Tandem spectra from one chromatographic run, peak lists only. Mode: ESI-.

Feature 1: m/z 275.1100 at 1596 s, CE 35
**big peaks (> 20 %)** 154.023 208.038
**mid-size peaks (5–20 %)** 241.155 257.083
**small peaks (≤ 5 %)** 96.992 164.010 186.233 190.089 212.998 229.068 230.937 235.134

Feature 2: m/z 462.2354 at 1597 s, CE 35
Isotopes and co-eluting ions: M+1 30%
**big peaks (> 20 %)** 152.969 153.964 193.021 250.294 317.311 347.423 383.289 391.138 403.202 445.201
**mid-size peaks (5–20 %)** 165.096 194.139 208.039 243.185 251.161 256.179 270.317 342.949 345.405 365.261 373.168 381.125 390.041 401.431 416.897 419.443
**small peaks (≤ 5 %)** 204.236 247.154

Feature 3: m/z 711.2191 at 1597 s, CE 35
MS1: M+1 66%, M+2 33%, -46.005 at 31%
**big peaks (> 20 %)** 381.002 384.302 502.784 547.064 549.043
**mid-size peaks (5–20 %)** 443.910 467.182 487.127 503.580 528.132 541.399 546.132 634.338 665.434 676.540 694.579
**small peaks (≤ 5 %)** 362.125 382.442 492.761 580.338 583.197 673.454 675.933

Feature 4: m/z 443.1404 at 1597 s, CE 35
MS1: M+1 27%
**big peaks (> 20 %)** 278.045
**small peaks (≤ 5 %)** 213.134 218.035 306.257 313.115 328.237 383.222 397.009 399.196 406.974 413.407 425.093

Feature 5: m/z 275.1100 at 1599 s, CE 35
**big peaks (> 20 %)** 153.963 208.108
**small peaks (≤ 5 %)** 137.060 137.934 146.119 164.094 197.022 201.091 212.959 231.021 240.915 257.124

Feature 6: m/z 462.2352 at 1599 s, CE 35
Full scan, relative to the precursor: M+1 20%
**big peaks (> 20 %)** 152.964 154.042 193.091 403.134 445.115
**mid-size peaks (5–20 %)** 139.996 152.109 166.000 194.068 208.263 232.170 250.289 251.155 317.037 318.121 329.038 333.323 345.080 377.226 383.224 401.297 417.199 424.806 427.197 428.435
**small peaks (≤ 5 %)** 243.200 298.988 364.911

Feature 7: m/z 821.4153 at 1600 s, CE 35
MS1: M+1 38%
**big peaks (> 20 %)** 591.478 706.581 803.412 804.546
**mid-size peaks (5–20 %)** 549.253 650.383 655.958 671.816 688.807 689.511 753.696 786.464 789.433 800.188 805.831
**small peaks (≤ 5 %)** 392.930 445.087 519.080 712.937 716.996 785.458

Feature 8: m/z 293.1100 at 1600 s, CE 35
**big peaks (> 20 %)** 275.178
**mid-size peaks (5–20 %)** 128.034 164.101 249.126
**small peaks (≤ 5 %)** 155.867 184.093 227.008 247.078 254.982 256.198 257.026 261.000 265.192

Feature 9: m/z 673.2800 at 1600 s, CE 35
**big peaks (> 20 %)** 540.256 558.369 637.424 655.254 656.374
**mid-size peaks (5–20 %)** 461.951 511.540 522.403 523.398 541.097 542.345 638.201
**small peaks (≤ 5 %)** 326.187 425.074 456.298 468.328 508.108 521.046 557.295 587.082 589.341 604.935 619.293 620.126 626.722 628.454 629.362 635.125

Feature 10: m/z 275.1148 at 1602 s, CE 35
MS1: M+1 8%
**big peaks (> 20 %)** 153.994 208.040
**small peaks (≤ 5 %)** 136.951 138.062 146.028 164.041 189.991 213.037 241.213 257.064

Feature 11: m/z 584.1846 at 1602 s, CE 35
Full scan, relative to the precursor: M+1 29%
**big peaks (> 20 %)** 566.184
**mid-size peaks (5–20 %)** 340.133 437.171
**small peaks (≤ 5 %)** 358.086 393.005 454.910 500.870

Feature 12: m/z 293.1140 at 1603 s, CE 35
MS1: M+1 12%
**big peaks (> 20 %)** 275.120
**mid-size peaks (5–20 %)** 164.136 249.205
**small peaks (≤ 5 %)** 127.945 146.986 156.074 214.989 227.243 231.194 256.060 260.781

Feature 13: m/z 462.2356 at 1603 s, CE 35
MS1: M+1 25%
**big peaks (> 20 %)** 153.008 153.952 193.224
**mid-size peaks (5–20 %)** 165.026 193.891 251.203 308.136 309.113 322.840 329.258 343.098 347.133 350.173 363.206 371.158 383.152 403.204 417.985 430.933 444.794
**small peaks (≤ 5 %)** 179.107 317.128 345.108 379.213 401.437 415.386 416.804 425.286

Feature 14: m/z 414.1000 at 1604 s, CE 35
**big peaks (> 20 %)** 272.185
**mid-size peaks (5–20 %)** 254.145 306.266
**small peaks (≤ 5 %)** 179.068 210.174 256.195 276.229 278.919 285.062 299.305 368.211 370.078 396.037

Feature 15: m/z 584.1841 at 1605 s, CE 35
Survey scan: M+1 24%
**big peaks (> 20 %)** 566.195
**mid-size peaks (5–20 %)** 340.188 358.042 437.323
**small peaks (≤ 5 %)** 322.119 339.236 451.214 483.107 494.503 510.552 538.184 562.407

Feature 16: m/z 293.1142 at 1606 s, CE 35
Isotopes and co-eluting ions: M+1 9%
**big peaks (> 20 %)** 275.189
**mid-size peaks (5–20 %)** 128.033 164.035 249.129
**small peaks (≤ 5 %)** 230.978 261.127

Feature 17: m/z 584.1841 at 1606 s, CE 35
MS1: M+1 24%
**big peaks (> 20 %)** 566.232 567.341
**mid-size peaks (5–20 %)** 340.143 437.121
**small peaks (≤ 5 %)** 211.042 229.069 322.012 341.134 358.147 366.060 438.198 453.285 455.342 470.234 548.957 555.940 562.364

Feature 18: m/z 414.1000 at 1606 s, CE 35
**big peaks (> 20 %)** 254.080 272.122
**mid-size peaks (5–20 %)** 379.376 396.307
**small peaks (≤ 5 %)** 140.992 143.144 178.937 194.916 210.244 228.114 232.111 306.017 310.260 313.030 351.129 353.282 368.120 370.092 378.193 395.673

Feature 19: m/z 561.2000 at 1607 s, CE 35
**big peaks (> 20 %)** 218.104 395.869 429.906 446.197 463.078 472.986 495.463 498.974 515.078 517.319 517.940 526.162 542.521 543.534
**mid-size peaks (5–20 %)** 220.947 277.856 368.256 413.154 486.962 525.409

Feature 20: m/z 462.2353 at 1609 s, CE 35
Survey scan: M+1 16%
**big peaks (> 20 %)** 153.038 193.164
**mid-size peaks (5–20 %)** 139.038 164.880 211.041 232.017 246.268 250.255 264.228 349.285 416.011 418.304 444.391
**small peaks (≤ 5 %)** 166.094 169.872 178.959 222.252 236.128 242.290 274.032 309.125 321.303 331.155 364.272 372.249 390.412 394.093 426.185

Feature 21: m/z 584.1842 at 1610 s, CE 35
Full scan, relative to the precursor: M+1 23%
**big peaks (> 20 %)** 566.244 567.312
**mid-size peaks (5–20 %)** 340.299 358.125 437.190
**small peaks (≤ 5 %)** 229.229 322.067 428.988 438.086 455.293 470.339 539.262 555.320

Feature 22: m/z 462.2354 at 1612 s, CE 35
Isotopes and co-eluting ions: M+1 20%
**big peaks (> 20 %)** 152.972 193.111 250.141
**mid-size peaks (5–20 %)** 165.028 264.127 290.165 418.163 426.166 444.080
**small peaks (≤ 5 %)** 151.125 208.186 211.022 232.145 249.154 275.119 297.107 334.295 342.190 347.307 349.252 366.008 372.077 377.248 378.363 388.029 415.959 419.042 445.313

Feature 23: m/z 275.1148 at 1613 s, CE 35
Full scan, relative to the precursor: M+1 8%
**big peaks (> 20 %)** 153.986 155.099 209.134
**mid-size peaks (5–20 %)** 208.149 218.190 258.165
**small peaks (≤ 5 %)** 88.865 100.008 137.898 139.011 146.013 146.880 164.110 165.036 170.099 184.079 216.996 231.986 242.206

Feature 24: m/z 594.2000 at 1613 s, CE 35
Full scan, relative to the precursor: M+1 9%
**big peaks (> 20 %)** 321.181 429.154 465.315 575.673 576.311
**mid-size peaks (5–20 %)** 178.956 223.000 272.232 273.237 305.983 309.000 328.108 439.210 446.061 457.358 511.657 531.395 547.939 549.231 556.471 558.045 562.964 565.427
**small peaks (≤ 5 %)** 208.175 271.134 406.028 504.316 519.397

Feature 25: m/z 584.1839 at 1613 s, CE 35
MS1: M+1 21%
**big peaks (> 20 %)** 566.226 567.281
**mid-size peaks (5–20 %)** 340.260 358.295 437.083
**small peaks (≤ 5 %)** 339.128 341.225 359.332 438.402 470.318 473.178 540.565

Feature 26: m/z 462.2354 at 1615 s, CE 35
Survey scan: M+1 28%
**big peaks (> 20 %)** 153.052 193.060 250.085
**mid-size peaks (5–20 %)** 139.019 165.053 264.216 293.237 368.018 414.998 418.237 443.883
**small peaks (≤ 5 %)** 173.083 232.021 233.053 296.685 306.039 315.148 329.350 347.247 347.885 357.989 378.335 444.538

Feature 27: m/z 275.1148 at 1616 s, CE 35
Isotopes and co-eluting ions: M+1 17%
**big peaks (> 20 %)** 153.964 155.102 209.154
**mid-size peaks (5–20 %)** 208.096 218.121 258.176
**small peaks (≤ 5 %)** 128.158 137.023 146.122 147.039 165.035 166.122 168.171 186.156 190.207 191.065 214.004 216.932 232.156 240.887 247.924 259.183

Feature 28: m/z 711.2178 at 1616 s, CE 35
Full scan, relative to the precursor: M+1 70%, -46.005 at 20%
**big peaks (> 20 %)** 434.901 664.812 692.735 693.669
**mid-size peaks (5–20 %)** 340.855 382.055 417.211 470.191 478.954 549.455 583.431 595.021 612.812 617.332 621.176 629.444 649.682 650.458 666.331 674.986 676.302 689.145

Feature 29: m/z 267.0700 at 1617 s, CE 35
**big peaks (> 20 %)** 134.959
**mid-size peaks (5–20 %)** 223.110 230.896
**small peaks (≤ 5 %)** 92.056 148.954 210.972 221.218 231.915 237.196 249.150

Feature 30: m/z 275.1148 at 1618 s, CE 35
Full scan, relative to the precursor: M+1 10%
**big peaks (> 20 %)** 153.960 155.067 209.096
**mid-size peaks (5–20 %)** 139.082 145.952 165.097 208.128 218.149 257.963
**small peaks (≤ 5 %)** 138.043 163.915 190.943 214.238 216.919 240.223

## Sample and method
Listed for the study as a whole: food metagenome, blank sample
Mass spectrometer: LTQ-FT (Thermo Fisher Scientific)
Run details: food: Pork sausage Vienna; organism: food metagenome
Dataset: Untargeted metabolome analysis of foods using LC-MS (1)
